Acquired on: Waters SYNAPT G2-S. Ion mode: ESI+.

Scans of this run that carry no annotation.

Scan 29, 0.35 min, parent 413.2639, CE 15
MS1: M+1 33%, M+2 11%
# m/z,Abundance
413.2619,8438
359.9837,4688
355.8524,2969
338.8005,2812
338.7530,4844
323.8008,2969
314.6988,3125
311.8341,5469
310.8212,3594
309.8425,6562
275.8700,3281
264.8022,2812
252.8725,8125
249.8364,10000
249.8185,3438
247.8429,4375
211.8631,5000
187.8507,3125

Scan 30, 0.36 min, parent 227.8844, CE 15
# m/z,Abundance
210.8778,1027
209.9460,865
192.9115,1514
185.9332,974
175.9041,1351
169.9180,1063
168.9224,1676
167.9208,1482
167.9161,4587
152.9094,1892
151.9241,2542
151.9094,865
150.9203,1298
149.9124,2477
149.9064,10000
142.0836,2001
132.9044,2108
111.9609,2866

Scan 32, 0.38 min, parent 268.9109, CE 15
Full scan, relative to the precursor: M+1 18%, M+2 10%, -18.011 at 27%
# m/z,Abundance
243.9444,3423
228.8876,2996
214.9075,3318
212.8730,3745
210.8846,4695
210.8789,6113
208.8824,3318
207.8832,5137
207.8433,4065
197.1294,2996
188.7853,5669
186.0615,3745
166.9319,3210
155.8595,3638
149.9119,2754
149.9069,10000
148.9265,3745
132.9024,8774

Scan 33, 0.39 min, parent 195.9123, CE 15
# m/z,Abundance
144.8899,5107
140.9614,2979
140.8658,5532
139.9497,4043
138.9547,4043
136.9336,10000
131.9159,3403
128.0964,5747
120.9585,8296
113.1339,5317

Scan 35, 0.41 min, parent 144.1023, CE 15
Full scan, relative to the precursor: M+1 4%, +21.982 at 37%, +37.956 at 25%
# m/z,Abundance
144.1035,10000
104.8813,3669

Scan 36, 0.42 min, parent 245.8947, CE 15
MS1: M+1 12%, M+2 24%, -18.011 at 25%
# m/z,Abundance
210.8749,3247
208.9463,2727
203.9185,3635
198.9288,2859
192.9056,5322
190.9324,2208
188.9099,4285
167.9209,9629
154.8794,3896
150.9180,3198
150.9117,5737
149.9123,2715
149.9064,3940
148.9262,4878
148.9205,5591
147.9123,6753
143.8630,2727
132.9035,10000

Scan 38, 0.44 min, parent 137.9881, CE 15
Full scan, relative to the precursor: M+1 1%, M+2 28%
# m/z,Abundance
129.1284,7896
121.9811,7368
115.0542,10000

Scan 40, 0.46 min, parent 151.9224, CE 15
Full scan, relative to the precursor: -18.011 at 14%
# m/z,Abundance
113.9647,10000

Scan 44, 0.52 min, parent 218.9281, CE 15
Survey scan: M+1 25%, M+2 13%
# m/z,Abundance
216.8738,9023
214.8313,8779
191.0027,4390
183.9877,5610
177.0465,8779
174.9400,6318
170.9422,5576
164.1429,4146
164.1195,4824
163.1185,7075
156.8929,6099
150.9304,4878
150.8961,10000
145.0107,7041
136.9309,8047
133.9126,4146
121.0476,5122
120.9724,4634

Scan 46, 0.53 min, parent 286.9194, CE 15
# m/z,Abundance
248.9273,2632
231.9297,3376
230.9134,4600
223.8937,2896
222.9458,2632
202.9177,10000
188.9150,4124
185.9603,7749
184.9609,8022
184.9152,2947
184.9035,2925
178.9534,5439
170.9374,3333
140.9701,2983
140.9174,7544
128.9713,6929
110.9601,3149
108.9619,5308

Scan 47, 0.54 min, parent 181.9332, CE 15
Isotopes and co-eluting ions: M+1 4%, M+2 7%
# m/z,Abundance
179.9444,8291
156.9122,4634
141.8977,7075
140.9211,7300
136.9835,10000
126.9722,3416
124.9412,3416

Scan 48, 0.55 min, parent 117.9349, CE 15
# m/z,Abundance
108.9975,10000

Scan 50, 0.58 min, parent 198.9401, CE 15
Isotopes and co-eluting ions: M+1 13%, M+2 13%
# m/z,Abundance
161.9604,1735
160.9137,3003
146.0968,1869
142.9514,3337
140.9730,3538
140.9179,10000
127.9753,3799
126.9765,2803
124.9384,3738
121.9442,2603
120.9442,2325
110.9793,1575
110.9605,1669
109.9640,3403
108.9621,9395
105.8889,4939
102.9564,1793
100.9557,2002

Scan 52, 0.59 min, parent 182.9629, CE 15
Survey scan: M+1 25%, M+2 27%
# m/z,Abundance
174.0307,6870
158.9302,7397
140.9185,6343
136.0958,5547
127.9753,5444
126.9763,5547
125.9867,9248
121.0082,5283
116.9967,4368
112.9213,10000
108.9624,7661

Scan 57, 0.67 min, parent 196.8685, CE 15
# m/z,Abundance
136.9322,3110
127.0159,4443
120.9575,10000
118.9189,3333

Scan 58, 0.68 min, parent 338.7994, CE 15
# m/z,Abundance
296.0088,5107
285.0944,5996
276.8739,9551
242.1165,5332
238.9912,5332
218.8554,4888
214.8383,8218
212.8493,10000
196.8838,5571
196.8780,4946
196.8687,5083
190.0617,6440
188.9854,4666
186.9149,7749
181.0073,4443
176.0850,7329
164.9297,7554
109.0311,8442

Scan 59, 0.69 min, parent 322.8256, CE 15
# m/z,Abundance
287.1093,5884
259.0667,10000
244.8925,4707
227.0963,4119
192.0199,8823
186.9075,4119
180.8937,9414
170.0245,5000
112.8974,4119
109.9940,6763
109.0281,4707
101.0102,10000

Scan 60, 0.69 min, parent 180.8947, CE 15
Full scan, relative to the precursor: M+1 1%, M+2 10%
# m/z,Abundance
166.0598,10000

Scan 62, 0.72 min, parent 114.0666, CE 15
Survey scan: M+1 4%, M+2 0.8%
# m/z,Abundance
114.0662,10000
112.0586,341
111.9137,422
110.9977,823
109.9594,542
107.9128,341
107.8929,436
106.9837,422
105.9050,763
105.1011,422
104.0670,321
104.0110,341
103.1361,580
103.0389,321
101.8619,301
100.9434,783

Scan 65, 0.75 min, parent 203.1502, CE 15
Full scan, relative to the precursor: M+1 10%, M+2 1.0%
# m/z,Abundance
186.0807,2546
166.1472,3818
158.1268,8911
156.1016,3274
144.0713,5273
144.0517,7998
142.0710,6362
139.0981,10000
138.0945,3030
138.0893,4382
138.0569,4727
130.0855,5425
128.1062,2910
116.0694,6362
114.0638,2910
112.0737,3455

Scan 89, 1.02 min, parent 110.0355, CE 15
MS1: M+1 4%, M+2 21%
# m/z,Abundance
110.0638,10000

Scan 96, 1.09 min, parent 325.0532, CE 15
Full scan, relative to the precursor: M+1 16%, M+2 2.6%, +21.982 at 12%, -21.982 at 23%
# m/z,Abundance
309.0662,6562
219.9687,8438
199.0199,10000
191.9931,6094
188.9736,9219
179.0373,5312
168.9254,4844
161.0141,4844
153.0270,5469
151.0629,5156
149.0695,5625
149.0476,5000
149.0203,9336
143.0045,5469
136.0757,5000
136.0607,7031
134.0660,7388
125.0413,4688

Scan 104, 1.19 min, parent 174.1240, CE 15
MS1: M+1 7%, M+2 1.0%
# m/z,Abundance
174.1256,7749
174.1208,10000
164.9372,3804
158.0204,5615
150.0920,6519
149.9211,6880
147.1040,4346
144.0802,3440
136.0486,4165
134.1125,3440
130.0664,8872
130.0494,2898
120.0451,3804
118.9265,5435
114.0945,5977
112.0763,2898
102.0478,8149
102.0346,3079

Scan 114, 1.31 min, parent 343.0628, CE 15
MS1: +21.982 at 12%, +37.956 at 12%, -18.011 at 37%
# m/z,Abundance
245.9157,7637
239.0152,6182
238.9502,6182
212.8697,6548
174.0309,6001
168.0526,8364
167.0327,9272
157.0751,5273
155.9501,6909
152.9895,5635
149.0717,6001
138.8977,5454
136.9313,10000
135.9619,5454
132.0799,7998
125.0730,5454
121.0837,5454
118.9208,7998

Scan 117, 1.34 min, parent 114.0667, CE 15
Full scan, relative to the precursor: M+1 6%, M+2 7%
# m/z,Abundance
114.0678,5556
105.7921,9897
105.0392,10000

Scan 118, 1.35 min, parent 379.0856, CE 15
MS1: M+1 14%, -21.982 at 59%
# m/z,Abundance
379.0894,7529
379.0818,9614
257.9679,6963
251.7429,6963
238.9883,8394
235.8362,7319
209.0270,6069
203.0567,8677
203.0500,6631
191.0130,6431
186.0675,7500
181.0699,7856
164.9215,6606
153.0315,10000
153.0121,8569
151.0070,6069
136.0418,10000
108.0429,7500

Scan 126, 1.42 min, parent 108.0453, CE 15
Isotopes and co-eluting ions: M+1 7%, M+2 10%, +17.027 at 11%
# m/z,Abundance
108.0437,10000

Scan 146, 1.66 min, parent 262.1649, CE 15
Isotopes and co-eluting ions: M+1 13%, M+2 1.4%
# m/z,Abundance
262.1663,10000
221.0014,1271
220.0856,2205
205.0177,1816
198.0726,1168
192.9704,986
190.0337,1064
187.1094,960
185.0864,1842
177.0277,1036
155.9735,1193
152.9018,1116
145.0486,1168
144.1023,6460
135.0925,1064
129.0798,1193
128.9325,1323
107.0511,1738

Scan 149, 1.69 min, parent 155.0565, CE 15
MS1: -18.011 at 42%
# m/z,Abundance
140.0474,2539
140.0163,1190
138.0201,1508
137.1177,2460
136.0251,1190
131.0697,4126
130.0666,10000
128.0623,6162
126.0443,2063
121.9921,1332
113.9402,1111
110.0726,1190
110.0512,1984

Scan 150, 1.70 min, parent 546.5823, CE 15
# m/z,Abundance
496.2120,6665
447.6961,7681
416.1727,5942
402.1141,6665
399.0156,6812
373.0758,6812
371.0144,7246
336.2318,5654
286.1069,7393
285.0594,5796
265.0489,8115
256.0320,8765
230.2285,6812
229.1198,8984
214.1206,10000
213.0546,5796
205.0210,8354
192.0889,6089
